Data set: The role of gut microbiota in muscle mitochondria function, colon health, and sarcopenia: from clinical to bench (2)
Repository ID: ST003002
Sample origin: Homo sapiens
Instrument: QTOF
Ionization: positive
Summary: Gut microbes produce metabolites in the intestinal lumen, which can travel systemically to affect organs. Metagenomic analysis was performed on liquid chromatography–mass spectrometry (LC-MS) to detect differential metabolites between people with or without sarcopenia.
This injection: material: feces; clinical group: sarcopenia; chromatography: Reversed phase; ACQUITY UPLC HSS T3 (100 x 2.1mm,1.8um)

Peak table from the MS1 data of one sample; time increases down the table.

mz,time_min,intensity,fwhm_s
361.175,6.02,3.2e2,2
435.235,6.02,3.0e2,4
505.276,6.02,3.0e2,4
461.250,6.02,2.9e2,10
465.281,6.02,4.2e2,16
241.179,6.02,4.1e2,22
273.123,6.03,6.1e2,2
335.220,6.03,5.9e2,28
298.274,6.04,6.7e2,4
593.330,6.04,4.6e2,22
421.154,6.05,1.4e3,3
397.226,6.05,4.7e2,3
561.338,6.05,4.5e2,45
423.151,6.05,4.3e2,2
470.264,6.06,4.3e2,5
437.250,6.07,4.6e2,25
363.188,6.07,4.1e2,2
419.239,6.07,3.0e2,5
597.353,6.07,3.2e2,14
392.171,6.08,1.4e3,3
359.112,6.08,7.7e2,2
470.267,6.08,4.5e2,4
441.283,6.08,2.9e2,5
293.172,6.08,2.9e2,3
130.159,6.10,4.0e2,16
438.224,6.11,6.0e2,3
443.179,6.11,5.6e2,3
389.172,6.11,5.3e2,3
463.266,6.11,5.2e2,28
439.267,6.11,4.7e2,17
697.339,6.11,3.7e2,7
507.292,6.11,3.3e2,5
381.311,6.12,1.2e3,6
387.274,6.12,3.6e2,3
491.298,6.12,3.0e2,6
427.266,6.12,1.4e3,6
247.172,6.12,1.4e3,3
323.136,6.12,4.1e2,2
395.241,6.12,3.1e2,4
517.313,6.12,3.1e2,7
295.227,6.13,9.6e2,27
385.342,6.13,8.0e2,4
535.322,6.13,3.1e2,16
363.190,6.14,8.0e2,3
223.169,6.14,6.3e2,29
545.344,6.14,3.4e2,13
311.221,6.15,4.2e2,14
403.245,6.16,3.5e2,3
300.230,6.16,3.3e2,2
533.307,6.16,3.0e2,4
331.166,6.17,3.0e2,3
247.086,6.17,4.9e2,2
355.245,6.18,8.5e2,5
293.210,6.18,4.9e2,22
319.165,6.19,6.6e2,3
323.138,6.19,5.2e2,4
418.213,6.19,5.2e2,2
633.327,6.22,7.7e2,3
243.099,6.22,1.5e3,5
145.123,6.22,4.4e2,4
303.111,6.23,1.5e3,4
222.170,6.23,6.9e2,5
89.060,6.23,6.5e2,6
385.114,6.23,3.2e2,3
634.345,6.24,8.3e2,2
322.141,6.25,1.2e3,3
351.214,6.25,4.2e2,31
223.170,6.25,3.6e2,2
318.228,6.26,7.6e2,3
324.157,6.26,5.6e2,2
517.311,6.26,4.0e2,2
250.112,6.26,7.3e2,2
301.201,6.26,5.5e2,3
237.185,6.26,4.5e2,2
328.247,6.26,3.8e2,17
723.316,6.28,6.4e2,3
724.323,6.28,5.0e2,3
461.125,6.31,1.4e3,3
171.069,6.31,5.0e2,5
867.311,6.31,1.5e3,2
377.152,6.31,1.4e3,5
192.080,6.31,1.2e3,5
314.341,6.31,5.1e2,4
191.074,6.31,4.3e2,2
235.098,6.32,8.8e2,6
230.248,6.36,7.0e2,5
376.176,6.37,7.2e2,3
309.204,6.41,8.8e2,5
269.211,6.41,3.7e2,2
475.377,6.42,1.4e3,3
323.183,6.43,4.5e2,17
365.193,6.43,3.9e2,18
406.352,6.44,1.1e3,3
283.190,6.45,3.7e2,11
181.123,6.45,3.6e2,2
267.196,6.45,3.5e2,10
563.354,6.45,3.3e2,11
491.297,6.45,3.1e2,4
239.163,6.46,2.9e2,7
349.198,6.46,5.0e2,17
290.270,6.47,2.9e2,3
209.153,6.48,3.1e2,9
221.153,6.48,3.1e2,10
295.227,6.49,1.1e3,72
591.316,6.49,6.0e2,6
439.164,6.49,5.0e2,10
94.041,6.49,4.2e2,121
470.373,6.51,5.6e2,3
142.976,6.52,5.6e2,79
367.209,6.52,3.4e2,13
319.190,6.52,3.3e2,3
360.237,6.52,3.1e2,6
473.322,6.52,3.0e2,4
303.231,6.53,6.8e2,3
89.060,6.53,4.5e2,14
547.359,6.53,4.3e2,22
263.162,6.54,5.6e2,15
241.180,6.54,5.3e2,15
305.172,6.54,4.3e2,11
338.967,6.54,4.2e2,17
265.179,6.55,5.2e2,42
81.070,6.55,4.5e2,73
130.159,6.55,3.9e2,11
475.377,6.56,5.6e2,3
302.217,6.56,4.4e2,5
262.981,6.56,4.2e2,16
193.159,6.56,4.2e2,10
211.169,6.56,5.0e2,16
109.101,6.56,3.5e2,9
251.181,6.56,3.3e2,6
314.341,6.57,1.3e3,4
95.085,6.57,5.7e2,16
374.304,6.57,3.4e2,2
347.182,6.57,2.9e2,9
305.184,6.58,7.0e2,3
444.225,6.59,1.2e3,3
394.187,6.59,1.2e3,3
343.295,6.59,1.2e3,3
295.145,6.59,6.6e2,5
293.185,6.59,4.8e2,3
307.189,6.59,4.6e2,71
180.102,6.59,4.1e2,3
104.993,6.59,3.5e2,17
359.220,6.60,5.2e2,3
416.169,6.60,4.7e2,2
411.213,6.60,3.3e2,2
486.259,6.61,1.2e3,3
301.216,6.61,1.0e3,3
435.133,6.61,9.3e2,3
319.228,6.61,7.7e2,4
267.195,6.61,2.9e2,3
297.253,6.61,6.5e2,2
175.148,6.61,4.5e2,10
313.237,6.63,6.7e2,13
180.081,6.63,5.8e2,3
533.307,6.63,4.5e2,39
353.230,6.64,1.1e3,15
465.282,6.64,6.1e2,25
489.281,6.64,5.2e2,41
507.292,6.64,4.3e2,12
479.260,6.64,3.3e2,5
509.308,6.64,3.2e2,4
505.276,6.65,4.1e2,14
515.297,6.65,3.3e2,13
461.250,6.65,3.2e2,5
463.266,6.66,5.6e2,27
535.323,6.66,5.4e2,11
178.077,6.66,5.1e2,3
611.342,6.66,4.1e2,6
561.338,6.66,4.3e2,14
272.259,6.67,5.4e2,4
563.354,6.67,4.2e2,12
467.298,6.67,3.9e2,14
421.254,6.68,3.2e2,3
456.367,6.69,7.5e2,2
403.321,6.69,3.6e2,2
537.338,6.69,3.0e2,8
421.154,6.70,7.2e2,2
158.153,6.70,6.6e2,3
493.313,6.71,3.7e2,19
481.277,6.71,3.1e2,4
360.236,6.71,2.9e2,5
495.330,6.71,3.0e2,5
625.357,6.72,6.3e2,5
509.227,6.73,4.5e2,2
263.162,6.73,3.8e2,14
412.281,6.74,4.8e2,3
531.365,6.74,3.0e2,6
390.300,6.75,1.0e3,3
450.238,6.75,5.1e2,3
354.264,6.76,8.6e2,3
282.160,6.76,4.2e2,2
323.183,6.76,4.0e2,18
223.169,6.76,5.9e2,59
267.195,6.76,4.6e2,7
253.215,6.76,3.7e2,7
305.172,6.77,2.9e2,17
241.180,6.78,3.8e2,9
365.193,6.78,3.4e2,3
209.153,6.79,3.0e2,7
